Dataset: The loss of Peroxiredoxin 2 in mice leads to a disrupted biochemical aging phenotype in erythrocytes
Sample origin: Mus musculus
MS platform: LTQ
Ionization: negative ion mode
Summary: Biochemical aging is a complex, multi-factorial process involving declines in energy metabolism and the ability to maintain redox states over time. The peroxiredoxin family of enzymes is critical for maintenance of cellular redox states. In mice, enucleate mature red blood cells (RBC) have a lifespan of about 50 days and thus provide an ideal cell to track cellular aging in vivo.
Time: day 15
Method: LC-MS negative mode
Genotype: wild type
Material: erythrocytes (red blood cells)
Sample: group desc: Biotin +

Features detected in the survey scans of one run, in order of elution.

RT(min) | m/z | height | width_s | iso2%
4.21 | 250.2 | 1.8e3 | 5 | -
4.21 | 316.0 | 1.7e3 | 3 | -
4.21 | 218.2 | 1.4e3 | 6 | -
4.21 | 476.5 | 1.3e3 | 8 | -
4.21 | 397.6 | 1.0e3 | 4 | -
4.22 | 333.7 | 3.1e3 | 7 | -
4.22 | 252.1 | 1.2e3 | 13 | -
4.22 | 300.3 | 1.1e3 | 5 | -
4.22 | 667.2 | 1.0e3 | 3 | -
4.22 | 396.4 | 2.1e3 | 12 | -
4.22 | 524.3 | 1.8e3 | 3 | -
4.22 | 414.7 | 1.3e3 | 4 | -
4.22 | 494.0 | 1.2e3 | 8 | -
4.22 | 377.0 | 1.2e3 | 9 | -
4.22 | 303.7 | 1.1e3 | 7 | -
4.22 | 247.2 | 9.8e2 | 3 | -
4.22 | 379.0 | 9.7e2 | 21 | -
4.23 | 440.5 | 3.8e3 | 12 | -
4.23 | 309.0 | 1.5e3 | 8 | -
4.23 | 462.5 | 1.2e3 | 10 | -
4.23 | 428.0 | 1.1e3 | 3 | -
4.23 | 393.6 | 1.1e3 | 8 | -
4.23 | 586.8 | 9.4e2 | 5 | -
4.24 | 273.1 | 1.4e3 | 3 | -
4.24 | 270.3 | 1.2e3 | 14 | -
4.24 | 424.8 | 1.1e3 | 5 | -
4.24 | 482.1 | 9.6e2 | 7 | -
4.25 | 316.6 | 2.3e3 | 8 | -
4.25 | 343.3 | 1.7e3 | 5 | -
4.25 | 345.5 | 1.5e3 | 11 | -
4.25 | 504.7 | 1.4e3 | 2 | -
4.25 | 503.0 | 1.2e3 | 6 | -
4.25 | 432.4 | 1.1e3 | 7 | -
4.25 | 420.5 | 9.8e2 | 8 | -
4.25 | 424.1 | 9.7e2 | 2 | -
4.25 | 456.5 | 1.9e3 | 6 | -
4.25 | 329.7 | 1.6e3 | 5 | -
4.25 | 348.6 | 1.5e3 | 8 | -
4.25 | 442.5 | 1.2e3 | 7 | -
4.25 | 439.7 | 1.1e3 | 2 | -
4.25 | 280.5 | 1.1e3 | 3 | -
4.25 | 582.6 | 1.0e3 | 6 | -
4.25 | 383.8 | 1.0e3 | 5 | -
4.25 | 490.7 | 1.0e3 | 6 | -
4.25 | 546.0 | 1.0e3 | 3 | -
4.26 | 272.6 | 1.8e3 | 3 | -
4.26 | 300.9 | 1.3e3 | 4 | -
4.27 | 266.3 | 1.4e3 | 11 | -
4.27 | 482.6 | 1.3e3 | 11 | -
4.27 | 409.7 | 1.3e3 | 2 | -
4.27 | 404.7 | 1.2e3 | 6 | -
4.27 | 432.9 | 1.1e3 | 5 | -
4.27 | 543.4 | 1.1e3 | 2 | -
4.27 | 371.1 | 1.0e3 | 6 | -
4.27 | 510.3 | 1.0e3 | 7 | -
4.28 | 253.1 | 1.0e4 | 2 | -
4.28 | 573.2 | 1.2e3 | 4 | -
4.28 | 555.7 | 1.2e3 | 2 | -
4.28 | 452.7 | 9.7e2 | 2 | -
4.28 | 466.6 | 1.4e3 | 6 | -
4.28 | 285.2 | 1.3e3 | 8 | -
4.28 | 326.5 | 1.3e3 | 6 | -
4.28 | 545.3 | 1.1e3 | 7 | -
4.28 | 628.8 | 1.0e3 | 2 | -
4.28 | 388.5 | 9.9e2 | 5 | -
4.28 | 485.6 | 9.8e2 | 5 | -
4.28 | 446.7 | 9.8e2 | 6 | -
4.29 | 197.1 | 4.4e3 | 3 | -
4.29 | 417.9 | 3.1e3 | 6 | -
4.29 | 287.0 | 1.7e3 | 4 | -
4.29 | 274.6 | 1.7e3 | 6 | -
4.29 | 339.6 | 1.5e3 | 4 | -
4.29 | 354.5 | 1.4e3 | 2 | -
4.29 | 429.5 | 1.3e3 | 5 | -
4.29 | 327.1 | 1.3e3 | 11 | -
4.29 | 407.7 | 1.1e3 | 8 | -
4.29 | 610.4 | 1.0e3 | 5 | -
4.29 | 464.5 | 9.7e2 | 9 | -
4.30 | 278.2 | 1.4e3 | 6 | -
4.30 | 499.1 | 1.4e3 | 2 | -
4.30 | 431.5 | 1.4e3 | 5 | -
4.30 | 365.4 | 1.3e3 | 4 | -
4.30 | 244.1 | 1.3e3 | 5 | -
4.30 | 441.4 | 1.2e3 | 4 | -
4.30 | 342.6 | 1.2e3 | 3 | -
4.30 | 492.3 | 1.1e3 | 4 | -
4.30 | 337.1 | 9.7e2 | 4 | -
4.31 | 364.2 | 2.7e3 | 5 | -
4.31 | 314.6 | 1.9e3 | 6 | -
4.31 | 247.0 | 1.6e3 | 4 | -
4.31 | 484.6 | 1.4e3 | 10 | -
4.31 | 435.5 | 1.3e3 | 6 | -
4.31 | 462.0 | 1.3e3 | 10 | -
4.31 | 251.7 | 9.8e2 | 6 | -
4.31 | 666.1 | 1.4e3 | 3 | -
4.31 | 533.3 | 1.1e3 | 3 | -
4.31 | 663.3 | 1.0e3 | 3 | -
4.32 | 127.1 | 5.1e3 | 5 | -
4.32 | 250.2 | 2.4e3 | 4 | -
4.32 | 237.1 | 1.5e3 | 5 | -
4.32 | 636.1 | 1.3e3 | 2 | -
4.32 | 539.8 | 1.2e3 | 6 | -
4.32 | 449.0 | 1.0e3 | 4 | -
4.32 | 393.2 | 9.9e2 | 4 | -
4.33 | 480.2 | 1.7e3 | 3 | -
4.33 | 465.4 | 1.5e3 | 3 | -
4.33 | 565.9 | 1.2e3 | 3 | -
4.33 | 450.6 | 1.1e3 | 4 | -
4.33 | 394.1 | 1.1e3 | 9 | -
4.34 | 515.9 | 1.4e3 | 3 | -
4.34 | 442.8 | 1.3e3 | 7 | -
4.34 | 477.0 | 1.2e3 | 4 | -
4.34 | 498.5 | 1.2e3 | 4 | -
4.34 | 433.5 | 1.2e3 | 4 | -
4.34 | 436.4 | 1.1e3 | 3 | -
4.34 | 473.9 | 1.1e3 | 3 | -
4.34 | 110.3 | 9.8e2 | 2 | -
4.34 | 448.1 | 9.6e2 | 3 | -
4.35 | 416.2 | 5.8e3 | 2 | -
4.35 | 395.7 | 1.4e3 | 8 | -
4.35 | 501.3 | 1.3e3 | 2 | -
4.35 | 447.2 | 1.1e3 | 3 | -
4.35 | 332.4 | 1.1e3 | 9 | -
4.35 | 455.5 | 1.0e3 | 3 | -
4.36 | 261.2 | 2.9e3 | 3 | -
4.36 | 316.4 | 2.0e3 | 4 | -
4.36 | 415.6 | 1.3e3 | 4 | -
4.36 | 370.8 | 1.2e3 | 2 | -
4.36 | 520.7 | 9.7e2 | 4 | -
4.36 | 406.6 | 9.5e2 | 10 | -
4.37 | 312.5 | 4.4e3 | 19 | -
4.37 | 618.9 | 1.6e3 | 3 | -
4.37 | 475.5 | 1.5e3 | 3 | -
4.37 | 407.1 | 1.2e3 | 3 | -
4.37 | 355.9 | 1.2e3 | 3 | -
4.37 | 484.0 | 1.0e3 | 3 | -
4.37 | 439.8 | 9.9e2 | 5 | -
4.37 | 607.5 | 9.3e2 | 1 | -
4.38 | 248.0 | 2.8e3 | 2 | -
4.38 | 474.8 | 1.2e3 | 5 | -
4.38 | 509.7 | 1.0e3 | 4 | -
4.38 | 471.4 | 9.3e2 | 8 | -
4.38 | 228.3 | 5.6e3 | 6 | -
4.38 | 534.2 | 2.0e3 | 4 | -
4.38 | 612.5 | 1.3e3 | 6 | -
4.38 | 639.5 | 1.2e3 | 4 | -
4.38 | 618.3 | 1.1e3 | 5 | -
4.38 | 274.1 | 1.1e3 | 5 | -
4.38 | 352.4 | 1.1e3 | 2 | -
4.38 | 487.7 | 9.9e2 | 5 | -
4.39 | 399.3 | 1.9e3 | 3 | -
4.39 | 259.1 | 1.4e3 | 5 | -
4.39 | 555.7 | 1.1e3 | 6 | -
4.39 | 472.5 | 9.6e2 | 3 | -
4.39 | 681.6 | 9.5e2 | 5 | -
4.40 | 524.1 | 1.8e3 | 16 | -
4.40 | 617.6 | 1.7e3 | 4 | -
4.40 | 428.0 | 1.5e3 | 3 | -
4.40 | 642.2 | 1.3e3 | 2 | -
4.40 | 296.3 | 1.2e3 | 2 | -
4.41 | 272.8 | 2.4e3 | 5 | -
4.41 | 434.2 | 1.7e3 | 3 | -
4.41 | 373.5 | 1.7e3 | 5 | -
4.41 | 502.4 | 1.6e3 | 12 | -
4.41 | 454.4 | 1.5e3 | 3 | -
4.41 | 265.1 | 1.4e3 | 8 | -
4.41 | 465.2 | 1.3e3 | 4 | -
4.41 | 351.4 | 1.2e3 | 3 | -
4.41 | 374.7 | 3.8e3 | 3 | 28
4.41 | 111.2 | 2.9e3 | 3 | -
4.41 | 623.4 | 1.8e3 | 3 | -
4.41 | 439.5 | 1.5e3 | 7 | -
4.41 | 457.5 | 1.1e3 | 5 | -
4.41 | 348.2 | 9.5e2 | 4 | -
4.42 | 312.8 | 5.8e3 | 2 | -
4.42 | 524.8 | 1.3e3 | 2 | -
4.42 | 646.6 | 1.1e3 | 5 | -
4.42 | 452.0 | 1.0e3 | 2 | -
4.43 | 206.2 | 4.1e3 | 3 | -
4.43 | 416.4 | 1.8e3 | 4 | -
4.43 | 418.8 | 1.5e3 | 4 | -
4.43 | 252.6 | 1.2e3 | 4 | -
4.43 | 494.4 | 1.1e3 | 5 | -
4.43 | 565.2 | 1.1e3 | 6 | -
4.43 | 673.3 | 1.0e3 | 3 | -
4.43 | 459.7 | 1.0e3 | 3 | -
4.44 | 308.8 | 1.4e3 | 6 | -
4.44 | 518.0 | 1.1e3 | 3 | -
4.44 | 461.7 | 9.8e2 | 4 | -
4.44 | 385.8 | 9.5e2 | 8 | -
4.44 | 474.3 | 9.4e2 | 5 | -
4.44 | 491.6 | 1.3e3 | 6 | -
4.44 | 338.6 | 1.0e3 | 9 | -
4.44 | 508.3 | 9.5e2 | 3 | -
4.44 | 501.1 | 9.5e2 | 6 | -
4.44 | 515.5 | 9.3e2 | 5 | -
4.45 | 361.9 | 1.6e3 | 4 | -
4.45 | 331.5 | 1.6e3 | 2 | -
4.45 | 506.9 | 1.4e3 | 7 | -
4.45 | 224.2 | 1.4e3 | 4 | -
